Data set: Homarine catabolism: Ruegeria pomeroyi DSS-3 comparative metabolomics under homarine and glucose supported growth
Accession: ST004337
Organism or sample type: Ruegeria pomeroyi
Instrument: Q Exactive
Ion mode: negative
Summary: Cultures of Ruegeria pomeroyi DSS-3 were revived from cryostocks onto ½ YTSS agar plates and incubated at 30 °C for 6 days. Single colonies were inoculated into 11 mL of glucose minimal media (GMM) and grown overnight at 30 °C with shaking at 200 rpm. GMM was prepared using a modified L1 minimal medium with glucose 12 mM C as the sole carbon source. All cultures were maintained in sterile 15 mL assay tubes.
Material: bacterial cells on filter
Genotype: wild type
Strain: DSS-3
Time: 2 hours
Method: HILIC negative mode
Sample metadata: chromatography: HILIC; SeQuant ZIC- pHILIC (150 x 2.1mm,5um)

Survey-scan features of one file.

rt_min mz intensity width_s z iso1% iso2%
18.26 69.0081 7.0e4 22 - - -
18.26 138.0298 6.4e4 25 - - -
18.26 204.0885 4.7e4 7 - - -
18.26 174.0664 4.1e4 13 - - -
18.29 94.9630 3.4e4 24 - - -
18.29 179.0566 3.3e4 23 - - -
18.34 61.0094 3.6e4 19 - - -
18.37 316.9117 3.4e4 14 - - -
18.42 227.2721 3.8e4 53 - - -
18.42 151.0615 3.5e4 25 - - -
18.45 61.0166 1.9e5 11 - - -
18.47 110.0235 3.7e4 44 - - -
18.49 129.0546 3.5e4 32 - - -
18.52 115.0752 1.5e5 249 - - -
18.52 61.0258 3.9e4 42 - - -
18.52 126.0297 3.3e4 40 - - -
18.53 336.8987 3.3e4 12 - - -
18.58 61.0173 1.7e5 15 - - -
18.60 131.0352 2.6e5 7 - - -
18.60 118.0399 2.1e5 9 - - -
18.60 157.0510 1.7e5 9 - - -
18.60 133.0508 1.5e5 23 - - -
18.60 160.0507 9.0e4 9 - - -
18.60 144.0556 8.0e4 8 - - -
18.60 140.0454 6.3e4 11 - - -
18.60 89.0131 5.9e4 9 - - -
18.60 178.0613 4.7e4 21 - - -
18.60 200.0936 4.1e4 41 - - -
18.60 205.0725 3.8e4 20 - - -
18.60 228.0886 3.6e4 40 - - -
18.60 156.9956 3.4e4 22 - - -
18.61 122.0348 2.6e5 8 - - -
18.61 82.0398 1.7e5 36 - - -
18.61 66.0085 1.4e5 7 - - -
18.61 90.0085 1.0e5 7 - - -
18.61 110.0429 6.7e4 8 - - -
18.61 94.0034 5.7e4 12 - - -
18.61 154.0611 4.6e4 7 - - -
18.61 210.0781 4.4e4 15 - - -
18.61 191.0931 4.2e4 59 - - -
18.61 183.0669 3.7e4 11 - - -
18.61 151.0503 3.5e4 9 - - -
18.61 162.0776 3.4e4 6 - - -
18.61 185.0824 3.4e4 10 - - -
18.63 61.0141 7.7e4 31 - - -
18.63 158.0463 4.2e4 7 - - -
18.63 85.0394 3.7e4 28 - - -
18.65 214.0811 5.6e4 8 - - -
18.66 61.0023 5.3e4 11 - - -
18.66 76.9867 4.8e4 55 - - -
18.68 61.0092 3.4e4 12 - - -
18.69 61.0367 4.1e4 10 - - -
18.74 61.0166 2.0e5 13 - - -
18.74 92.0322 3.6e4 11 - - -
18.76 66.0085 1.9e5 12 - - -
18.76 108.0191 1.4e5 11 - - -
18.76 94.0034 7.1e4 7 - - -
18.76 84.0271 4.7e4 17 - - -
18.76 160.0620 4.5e4 56 - - -
18.76 112.0392 4.3e4 14 - - -
18.76 146.0543 4.1e4 13 - - -
18.76 107.0367 3.8e4 6 - - -
18.76 137.0457 3.8e4 11 - - -
18.76 132.0192 3.4e4 29 - - -
18.81 61.0041 7.4e4 8 - - -
18.81 84.9894 4.0e4 14 - - -
18.81 134.0461 3.7e4 25 - - -
18.81 203.0932 3.6e4 20 - - -
18.81 135.0665 3.6e4 43 - - -
18.84 81.0445 3.9e5 9 - - -
18.84 61.0173 1.4e5 8 - - -
18.87 176.0821 3.4e4 10 - - -
18.89 276.9316 4.2e4 62 - - -
18.92 85.0394 3.4e4 20 - - -
18.95 156.0557 3.5e4 12 - - -
18.95 78.9656 3.3e4 20 - - -
18.98 298.9136 3.5e4 126 - - -
19.01 118.0398 1.7e5 9 - - -
19.01 90.0085 9.4e4 5 - - -
19.01 173.0459 7.1e4 5 - - -
19.01 184.0621 4.5e4 25 - - -
19.01 154.0612 3.3e4 16 - - -
19.05 61.0044 5.2e4 11 - - -
19.06 214.0804 7.2e4 30 - - -
19.08 256.9456 3.7e4 36 - - -
19.11 197.9573 3.7e4 65 - - -
19.13 82.0478 3.4e4 8 - - -
19.16 191.0931 4.0e4 25 - - -
19.16 220.9358 3.4e4 65 - - -
19.19 228.0697 3.7e4 10 - - -
19.22 81.0445 4.0e5 9 - - -
19.25 61.0365 4.4e4 20 - - -
19.25 61.0259 3.7e4 32 - - -
19.25 112.0392 3.5e4 10 - - -
19.30 210.0780 4.4e4 11 - - -
19.32 110.0347 1.9e5 83 - - -
19.32 72.0078 4.9e4 29 - - -
19.33 69.0081 7.6e4 12 - - -
19.33 123.0188 6.0e4 43 - - -
19.33 76.0027 4.0e4 21 - - -
